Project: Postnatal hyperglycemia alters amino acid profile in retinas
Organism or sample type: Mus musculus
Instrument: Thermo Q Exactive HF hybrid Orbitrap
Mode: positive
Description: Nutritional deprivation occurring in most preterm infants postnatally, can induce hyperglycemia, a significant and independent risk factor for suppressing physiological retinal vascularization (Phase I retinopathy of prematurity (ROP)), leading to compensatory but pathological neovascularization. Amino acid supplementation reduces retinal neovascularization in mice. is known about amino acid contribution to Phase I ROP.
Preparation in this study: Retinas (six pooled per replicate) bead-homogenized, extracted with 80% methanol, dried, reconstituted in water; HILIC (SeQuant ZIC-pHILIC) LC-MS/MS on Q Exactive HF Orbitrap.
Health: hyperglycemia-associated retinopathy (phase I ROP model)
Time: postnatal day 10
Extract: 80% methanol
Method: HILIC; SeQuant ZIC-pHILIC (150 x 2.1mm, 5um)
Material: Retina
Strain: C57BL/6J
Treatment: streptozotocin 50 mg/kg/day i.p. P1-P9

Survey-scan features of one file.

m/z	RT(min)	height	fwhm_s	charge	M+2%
217.1179	8.73	4.4e5	20	1	-
135.0301	8.73	3.0e5	24	-	-
338.3411	8.73	1.1e5	102	-	-
168.0764	8.73	9.3e4	84	-	-
385.1260	8.73	9.0e4	27	-	-
198.1233	8.73	6.3e4	28	-	-
172.0366	8.73	3.8e4	13	-	-
198.9739	8.73	3.8e4	12	-	-
173.9963	8.75	9.7e4	16	-	-
203.1022	8.75	5.0e4	16	-	-
429.2452	8.75	4.7e4	23	-	-
176.9921	8.75	4.4e4	12	-	-
235.0976	8.75	4.1e4	18	-	-
196.0965	8.75	4.0e4	13	-	-
759.2294	8.77	1.4e5	8	1	-
105.0680	8.77	7.1e4	13	-	-
129.1024	8.82	2.3e5	14	-	-
130.0591	8.82	2.1e5	12	-	-
86.0607	8.82	8.9e4	73	-	-
435.1480	8.82	8.9e4	11	-	-
275.1490	8.82	8.0e4	12	-	-
121.0320	8.82	6.8e4	14	-	-
186.0758	8.82	5.6e4	30	-	-
395.1284	8.82	4.9e4	15	-	-
104.1073	8.82	4.0e4	22	-	-
118.0629	8.84	4.3e5	9	-	-
231.0906	8.84	3.2e5	17	1	-
244.0787	8.84	1.4e5	25	-	-
240.1085	8.84	7.3e4	17	-	-
134.0811	8.84	6.8e4	20	-	-
144.1018	8.84	5.5e4	11	-	-
216.1227	8.84	5.4e4	15	-	-
242.0687	8.84	4.7e4	18	-	-
473.1038	8.84	4.4e4	10	-	-
202.0423	8.84	4.0e4	10	-	-
228.2318	8.84	3.8e4	64	-	-
176.1278	8.87	2.0e5	15	1	-
257.0739	8.87	1.5e5	11	-	-
332.1922	8.87	8.2e4	14	-	-
162.0498	8.87	7.6e4	14	-	-
156.0765	8.87	7.4e4	50	-	-
341.1736	8.87	6.4e4	15	-	-
131.0834	8.87	6.2e4	11	-	-
196.0634	8.87	4.2e4	14	-	-
288.2021	8.87	4.0e4	18	-	-
328.0622	8.89	2.1e5	27	-	-
113.0350	8.89	1.2e5	14	-	-
72.0923	8.89	1.2e5	16	-	-
224.0583	8.89	1.1e5	18	-	-
188.0540	8.89	9.2e4	14	-	-
212.1498	8.89	8.3e4	29	-	-
222.0969	8.89	7.8e4	47	-	-
170.1317	8.89	6.5e4	14	-	-
116.0478	8.89	6.5e4	6	-	-
306.1766	8.89	4.4e4	24	-	-
146.1650	8.89	4.4e4	47	-	-
284.1870	8.91	1.5e5	15	-	-
130.1137	8.91	1.3e5	10	-	-
413.1774	8.91	1.2e5	13	1	-
72.0927	8.91	1.0e5	11	-	-
227.1134	8.91	4.3e4	18	-	-
263.1234	8.91	4.0e4	14	-	-
159.1125	8.94	3.7e5	11	-	-
224.1124	8.94	2.6e5	15	1	-
119.0833	8.94	2.0e5	13	-	-
270.1442	8.94	1.9e5	18	1	-
310.1138	8.94	1.1e5	13	-	-
279.0463	8.94	9.9e4	20	-	-
96.0813	8.94	9.5e4	14	-	-
329.1736	8.94	8.4e4	11	-	-
611.1543	8.94	8.2e4	21	1	-
206.1022	8.94	7.2e4	13	-	-
415.2063	8.94	5.6e4	10	-	-
876.1186	8.94	5.1e4	17	-	-
213.0939	8.94	4.9e4	13	-	-
171.0892	8.94	4.7e4	15	-	-
236.0724	8.94	4.2e4	14	-	-
313.0517	8.94	4.1e4	14	-	-
76.0885	8.94	4.1e4	11	-	-
356.2173	8.94	3.9e4	13	-	-
347.0943	8.94	3.7e4	10	-	-
116.0926	8.96	3.4e5	7	-	-
284.0110	8.96	2.5e5	14	-	-
307.0775	8.96	9.9e4	34	-	-
212.0384	8.96	9.7e4	18	-	-
278.1229	8.96	9.0e4	14	-	-
388.0720	8.96	7.2e4	20	-	-
170.0517	8.96	6.8e4	14	-	-
246.1079	8.96	6.1e4	11	-	-
305.9831	8.96	5.2e4	24	-	-
935.5006	8.96	3.9e4	11	-	-
123.0968	8.98	3.9e5	13	-	-
165.1264	8.98	6.5e4	13	-	-
495.1864	8.98	6.4e4	15	-	-
180.0442	8.98	3.9e4	59	-	-
261.0900	8.98	3.9e4	14	-	-
310.1755	9.01	4.2e5	18	1	-
217.1541	9.01	3.5e5	7	-	-
347.1068	9.01	2.3e5	30	-	-
250.1392	9.01	1.6e5	8	-	-
124.1246	9.01	1.1e5	16	-	-
116.0021	9.01	9.6e4	7	-	-
118.0399	9.01	6.7e4	14	-	-
329.1562	9.01	6.4e4	14	-	-
109.0764	9.01	5.1e4	15	-	-
257.1853	9.01	4.0e4	8	-	-
284.1836	9.03	2.5e5	10	1	-
344.1336	9.03	1.6e5	23	-	-
218.1383	9.03	6.5e4	12	-	-
628.3174	9.03	4.1e4	10	-	-
285.0956	9.05	4.2e5	18	1	-
75.0762	9.05	3.3e5	6	-	-
164.0736	9.05	2.9e5	14	-	-
147.0472	9.05	2.0e5	16	-	-
103.0329	9.05	4.9e4	12	-	-
517.1685	9.08	2.2e5	24	-	-
891.5836	9.08	8.2e4	14	-	-
121.0874	9.08	7.8e4	6	-	-
438.1341	9.08	5.1e4	11	-	-
116.4170	9.10	1.3e5	6	-	-
100.5287	9.10	4.3e4	12	-	-
122.1095	9.12	3.4e5	13	-	-
174.1597	9.12	1.5e5	18	-	-
284.0139	9.12	1.3e5	10	-	-
405.1753	9.12	8.7e4	18	-	-
69.8114	9.12	4.5e4	14	-	-
202.2273	9.12	4.5e4	17	-	-
155.0424	9.15	3.3e5	17	-	-
70.0765	9.15	2.3e5	6	-	-
819.2990	9.15	1.3e5	9	-	-
194.0464	9.15	8.3e4	13	-	-
267.1193	9.15	8.2e4	11	-	-
605.1463	9.15	7.4e4	7	-	-
80.0501	9.15	5.8e4	38	-	-
116.0551	9.17	2.5e5	18	-	-
115.9837	9.17	2.1e5	14	-	-
324.0524	9.17	5.1e4	28	-	-
71.0732	9.17	5.0e4	20	-	-
88.3551	9.17	4.7e4	20	-	-
122.0599	9.20	5.1e5	12	-	-
279.1005	9.20	2.7e5	13	-	-
215.1386	9.20	2.1e5	38	-	-
651.2709	9.20	1.8e5	9	1	-
113.1078	9.20	1.4e5	24	-	-
186.9335	9.20	7.6e4	17	-	-
279.2471	9.20	7.0e4	20	-	-
354.2018	9.20	6.1e4	10	-	-
245.1604	9.20	5.6e4	11	-	-
518.1716	9.20	4.6e4	20	-	-
237.1473	9.22	3.6e5	14	-	-
115.7256	9.22	2.1e5	24	-	-
98.0605	9.22	1.6e5	14	-	-
124.0886	9.22	1.5e5	18	-	-
421.1438	9.22	1.5e5	10	-	-
246.0943	9.22	1.4e5	24	-	-
904.7694	9.22	9.2e4	22	-	-
628.3141	9.22	8.0e4	29	-	-
353.4269	9.22	6.4e4	12	-	-
68.0501	9.22	5.5e4	18	-	-
70.0762	9.24	2.8e5	11	-	-
121.0876	9.24	2.5e5	16	-	-
160.0341	9.24	2.1e5	13	-	-
244.0941	9.24	1.6e5	16	-	-
197.1645	9.24	8.0e4	24	-	-
111.0920	9.24	6.9e4	18	-	-
192.0739	9.24	6.8e4	14	-	-
71.0628	9.24	5.4e4	23	-	-
116.2218	9.27	2.1e5	20	-	-
222.8057	9.27	1.7e5	11	-	-
115.9866	9.27	1.7e5	12	-	-
253.1154	9.27	1.7e5	10	-	-
115.9191	9.27	1.4e5	21	-	-
116.1535	9.27	1.3e5	15	-	-
115.9579	9.27	9.5e4	14	-	-
116.0322	9.27	8.9e4	11	-	-
368.1786	9.27	6.9e4	10	-	-
211.1047	9.29	3.3e5	9	-	-
116.4150	9.29	1.5e5	19	-	-
115.7277	9.29	1.5e5	19	-	-
290.1592	9.29	1.3e5	11	-	-
152.0703	9.29	1.2e5	14	-	-
461.6130	9.29	8.9e4	23	-	-
226.1901	9.29	6.9e4	21	-	-
464.2888	9.29	5.1e4	19	-	-
544.1638	9.29	4.9e4	8	-	-
219.0184	9.31	1.4e5	19	-	-
319.1257	9.31	9.8e4	10	-	-
509.1360	9.31	7.2e4	13	-	-
221.0167	9.31	6.9e4	21	-	-
253.1288	9.31	4.5e4	9	-	-
250.0504	9.33	1.6e5	36	-	-
235.0799	9.33	1.2e5	42	-	-
875.9179	9.33	8.1e4	8	-	-
81.0453	9.33	4.3e4	14	-	-
116.1394	9.36	4.1e5	7	-	-
190.1068	9.36	2.2e5	19	-	-
158.0921	9.36	2.0e5	17	-	-
115.9814	9.36	1.7e5	26	-	-
116.0984	9.36	1.1e5	17	-	-
226.0793	9.36	8.5e4	13	-	-
174.1486	9.36	6.8e4	13	-	-
230.1131	9.36	5.5e4	9	-	-
198.1232	9.36	5.2e4	16	-	-
218.1535	9.36	3.9e4	19	-	-
258.1079	9.38	4.8e5	19	1	-
297.1439	9.38	1.9e5	13	1	-
70.0554	9.38	1.5e5	14	-	-
126.0662	9.38	1.3e5	21	-	-
240.0952	9.38	6.1e4	10	-	-
252.0950	9.38	5.3e4	10	-	-
110.0712	9.38	4.9e4	9	-	-
213.0942	9.38	4.6e4	36	-	-
284.1347	9.40	1.3e5	12	-	-
84.0814	9.40	6.6e4	9	-	-
104.1074	9.40	5.8e4	19	-	-
610.1744	9.40	3.8e4	13	-	-
429.1004	9.43	9.4e4	20	-	-
163.0533	9.43	9.3e4	40	-	-
150.0581	9.43	6.8e4	26	-	-
218.1130	9.43	6.4e4	28	-	-
419.3148	9.43	5.9e4	10	-	-
267.1368	9.43	4.7e4	15	-	-
136.0468	9.46	2.2e5	14	-	-
165.0159	9.46	2.2e5	14	-	-
137.0596	9.46	2.1e5	13	-	-
136.1040	9.46	2.1e5	9	-	-
165.0923	9.46	2.1e5	15	-	-
164.0703	9.46	2.0e5	12	-	-
183.1281	9.46	1.7e5	13	-	-
156.0764	9.46	1.6e5	9	-	-
260.0580	9.46	9.4e4	18	-	-
220.0705	9.46	7.6e4	13	-	-
212.1494	9.46	7.3e4	12	-	-
160.0756	9.46	7.2e4	12	-	-
214.0988	9.46	7.1e4	19	-	-
171.0892	9.46	7.1e4	9	-	-
123.0686	9.46	7.0e4	12	-	-
137.0726	9.46	6.6e4	7	-	-
132.0808	9.46	6.1e4	9	-	-
298.1140	9.46	6.0e4	17	-	-
181.4075	9.46	5.6e4	8	-	-
437.1324	9.46	5.2e4	15	-	-
366.1153	9.46	5.0e4	10	-	-
173.0814	9.46	4.9e4	6	-	-
101.0698	9.46	4.6e4	15	-	-
86.0970	9.46	4.6e4	15	-	-
266.1227	9.46	3.6e4	7	-	-
191.1047	9.48	4.2e5	13	-	-
121.0649	9.48	4.1e5	16	-	-
130.0675	9.48	1.8e5	15	-	-
206.0808	9.48	1.2e5	15	-	-
219.1334	9.48	1.1e5	12	-	-
220.0366	9.48	8.2e4	20	-	-
276.0659	9.48	7.4e4	9	-	-
276.1072	9.48	6.0e4	17	-	-
182.2521	9.48	5.3e4	6	-	-
97.0765	9.48	4.8e4	9	-	-
300.1548	9.48	4.1e4	8	-	-
320.2426	9.48	3.7e4	11	-	-
110.0715	9.48	3.6e4	6	-	-
183.0781	9.51	4.7e5	13	-	-
134.0600	9.51	2.8e5	13	-	-
181.9463	9.51	2.7e5	7	-	-
182.2145	9.51	2.6e5	8	-	-
385.1364	9.51	2.6e5	16	1	-
100.1125	9.51	2.2e5	13	-	-
136.1048	9.51	2.0e5	7	-	-
165.0935	9.51	2.0e5	7	-	-
373.1816	9.51	1.2e5	12	-	-
194.0841	9.51	1.2e5	19	-	-
143.0814	9.51	1.1e5	20	-	-
109.0651	9.51	9.8e4	15	-	-
107.0492	9.51	8.9e4	13	-	-
98.0782	9.51	7.0e4	12	-	-
105.0743	9.51	5.7e4	19	-	-
232.1289	9.51	5.5e4	9	-	-
106.0655	9.51	5.4e4	17	-	-
407.1186	9.51	5.3e4	10	-	-
247.1647	9.51	4.9e4	9	-	-
147.0769	9.51	4.9e4	12	-	-
160.1084	9.51	4.5e4	9	-	-
111.0920	9.51	3.8e4	11	-	-
119.0731	9.51	3.6e4	7	-	-
214.0903	9.53	4.0e5	16	-	-
393.1684	9.53	2.2e5	15	-	-
161.0920	9.53	1.9e5	13	-	-
247.1284	9.53	1.9e5	13	-	-
369.2127	9.53	1.7e5	33	-	-
231.1448	9.53	1.6e5	13	-	-
103.0546	9.53	1.1e5	16	-	-
227.0479	9.53	1.1e5	23	-	-
221.1126	9.53	1.1e5	14	-	-
175.0576	9.53	9.9e4	10	-	-
188.0702	9.53	8.4e4	15	-	-
127.0759	9.53	7.7e4	14	-	-
230.0953	9.53	7.5e4	17	-	-
231.0664	9.53	7.4e4	16	-	-
186.0757	9.53	6.3e4	9	-	-
187.1261	9.53	6.3e4	12	-	-
195.0735	9.53	5.9e4	9	-	-
235.1283	9.53	5.8e4	9	-	-
191.1637	9.53	4.5e4	14	-	-
243.1084	9.56	2.3e5	15	-	-
389.1549	9.56	2.2e5	12	-	-
146.0489	9.56	9.4e4	9	-	-
246.0370	9.56	9.3e4	13	-	-
146.1651	9.56	8.6e4	40	-	-
164.0724	9.56	6.3e4	6	-	-
356.1212	9.56	6.1e4	9	-	-
632.1560	9.56	5.3e4	15	-	-
214.1262	9.56	4.2e4	13	-	-
257.1525	9.56	4.2e4	10	-	-
100.0762	9.58	4.1e5	14	-	-
190.1434	9.58	2.8e5	13	-	-
88.0762	9.58	2.5e5	23	-	-
220.1175	9.58	8.7e4	13	-	-
128.0706	9.58	8.3e4	14	-	-
243.0947	9.60	1.8e5	22	-	-
162.3615	9.60	8.2e4	7	-	-
334.1391	9.63	2.0e5	17	-	-
193.0944	9.63	1.3e5	32	-	-
244.0786	9.63	4.9e4	13	-	-
208.0812	9.65	3.7e5	16	-	-
150.0774	9.65	2.0e5	24	-	-
181.0079	9.65	1.2e5	10	-	-
248.0266	9.65	8.4e4	7	-	-
140.0376	9.65	6.4e4	12	-	-
74.0607	9.65	5.8e4	15	-	-
88.3563	9.65	3.6e4	12	-	-
155.1542	9.68	2.5e5	29	-	-
371.1125	9.68	2.0e5	14	-	-
144.0654	9.68	1.8e5	19	-	-
162.2988	9.68	1.0e5	10	-	-
99.0558	9.68	4.5e4	18	-	-
157.0760	9.70	1.1e5	17	-	-
904.7646	9.70	1.1e5	17	-	-
225.1078	9.70	9.3e4	12	-	-
162.0822	9.72	2.1e5	8	-	-
161.5453	9.72	1.7e5	19	-	-
148.1217	9.72	1.6e5	18	-	-
162.2576	9.72	1.5e5	10	-	-
160.0227	9.72	1.5e5	15	-	-
160.2065	9.72	1.4e5	12	-	-
186.9348	9.72	1.2e5	15	-	-
162.2546	9.72	1.2e5	18	-	-
353.4238	9.72	9.9e4	21	-	-
88.3555	9.72	9.9e4	11	-	-
628.3078	9.72	9.0e4	22	-	-
100.5287	9.72	8.8e4	10	-	-
78.2664	9.72	7.1e4	17	-	-
348.0698	9.72	6.0e4	16	-	-
69.8118	9.72	5.4e4	15	-	-
291.0693	9.75	4.3e5	6	-	-
269.0874	9.75	3.3e5	11	-	-
161.1304	9.75	2.8e5	16	-	-
162.6810	9.75	2.5e5	17	-	-
161.8620	9.75	1.7e5	14	-	-
323.2171	9.75	1.3e5	10	-	-
166.0861	9.75	1.2e5	26	-	-
228.1073	9.75	1.1e5	11	-	-
332.0748	9.75	1.0e5	16	-	-
279.2475	9.75	1.0e5	21	-	-
226.1914	9.75	9.5e4	20	-	-
133.8400	9.75	9.1e4	14	-	-
115.4032	9.75	8.6e4	15	-	-
97.9918	9.75	6.7e4	31	-	-
283.1162	9.75	6.7e4	19	-	-
150.0584	9.75	6.2e4	11	-	-
161.5423	9.77	2.7e5	9	-	-
162.6836	9.77	2.6e5	13	-	-
162.3615	9.77	2.0e5	10	-	-
574.0945	9.77	1.8e5	12	-	-
163.1325	9.77	1.3e5	70	-	-
123.0554	9.77	8.4e4	17	-	-
125.0821	9.77	5.9e4	12	-	-
147.1146	9.79	2.2e5	13	-	-
101.0601	9.79	1.7e5	13	-	-
87.0446	9.79	1.2e5	13	-	-
279.2511	9.79	1.1e5	18	-	-
461.6185	9.79	1.0e5	24	-	-
310.2582	9.79	9.8e4	15	-	-
232.0424	9.79	8.9e4	67	-	-
100.5292	9.79	7.4e4	14	-	-
78.2671	9.79	5.8e4	15	-	-
144.1019	9.81	3.9e5	15	-	-
128.9535	9.81	2.4e5	19	-	-
291.0210	9.81	2.1e5	11	-	-
279.1182	9.81	1.8e5	19	-	-
276.1436	9.81	9.9e4	12	-	-
163.0534	9.81	9.3e4	8	-	-
346.0543	9.81	7.0e4	11	-	-
115.1233	9.81	5.2e4	54	-	-
269.0391	9.83	4.4e5	14	-	-
220.0635	9.83	1.7e5	16	-	-
85.0290	9.83	1.6e5	23	-	-
271.0917	9.83	1.4e5	10	-	-
246.1444	9.83	9.0e4	8	-	-
254.0800	9.83	8.8e4	32	-	-
331.0630	9.83	8.2e4	11	-	-
407.1105	9.86	3.5e5	16	1	-
